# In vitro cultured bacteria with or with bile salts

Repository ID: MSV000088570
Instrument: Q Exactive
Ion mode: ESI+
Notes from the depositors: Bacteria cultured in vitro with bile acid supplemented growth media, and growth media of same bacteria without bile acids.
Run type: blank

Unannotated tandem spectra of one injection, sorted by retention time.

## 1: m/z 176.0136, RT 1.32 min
strong (>30%): 158.003 146.962 135.946 128.951 125.003 106.992
medium (5-30%): 176.014 158.961 153.956 125.961 107.950 97.008 90.948 88.968 78.997 70.958 55.935
weak (<5%): 127.033 99.063 88.022 67.090

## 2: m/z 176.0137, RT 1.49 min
strong (>30%): 146.962 135.946 128.951 125.003 106.992
medium (5-30%): 176.014 158.961 158.003 153.956 149.014 125.961 107.951 97.008 90.948 88.968 88.022 55.935
weak (<5%): 147.096 114.972 103.003 93.121 88.012

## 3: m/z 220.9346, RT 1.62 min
strong (>30%): 90.977
medium (5-30%): 181.225 178.123 109.070 91.889 69.052 62.978 58.066 51.054

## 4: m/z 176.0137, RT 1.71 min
strong (>30%): 158.003 146.962 135.946 128.951 125.003 106.992 97.008
medium (5-30%): 176.014 158.962 153.956 125.962 114.972 107.951 90.948 89.098 88.968 88.022 78.997 55.935
weak (<5%): 120.873 96.128 70.958

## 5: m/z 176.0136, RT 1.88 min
strong (>30%): 128.951 125.003 106.992
medium (5-30%): 176.013 158.003 153.956 146.962 135.946 125.961 107.951 97.008 88.968 88.022 78.997 70.958 55.935
weak (<5%): 171.867 158.961

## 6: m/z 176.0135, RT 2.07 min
strong (>30%): 128.951 125.003 106.992
medium (5-30%): 176.014 158.961 158.003 153.956 146.962 135.946 125.961 107.950 97.008 88.968 78.997 55.935

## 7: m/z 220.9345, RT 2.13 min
strong (>30%): 90.977
medium (5-30%): 178.123 174.986 150.916 119.049 118.086 63.096

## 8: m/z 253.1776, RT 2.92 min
strong (>30%): 253.177
medium (5-30%): 250.924 151.136 149.805 126.837 121.101 87.044
weak (<5%): 61.984

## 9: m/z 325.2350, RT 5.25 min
strong (>30%): 325.235
medium (5-30%): 226.182 95.086 91.889 83.086 81.070 80.948 73.065 69.070 62.982 57.070
weak (<5%): 255.100 123.117 85.065 79.927 77.958 67.054 59.061 55.930 55.055

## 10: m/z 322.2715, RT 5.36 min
strong (>30%): 322.271
medium (5-30%): 164.071 149.132 149.023 109.101 97.101 90.976 85.101 83.086 82.945 82.900 74.097 71.086 69.070 57.070 55.055

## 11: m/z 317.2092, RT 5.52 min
strong (>30%): 317.209
medium (5-30%): 306.224 302.888 281.190 169.874 109.102 99.081 99.044 91.890 90.976 85.065 57.070
weak (<5%): 203.133 169.065 111.947 94.864 70.930 65.062

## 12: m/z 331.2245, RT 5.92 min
strong (>30%): 331.224
medium (5-30%): 308.973 292.045 198.089 141.091 128.954 111.948 91.889 84.044 81.070 80.948 69.070 66.983 64.039 57.070
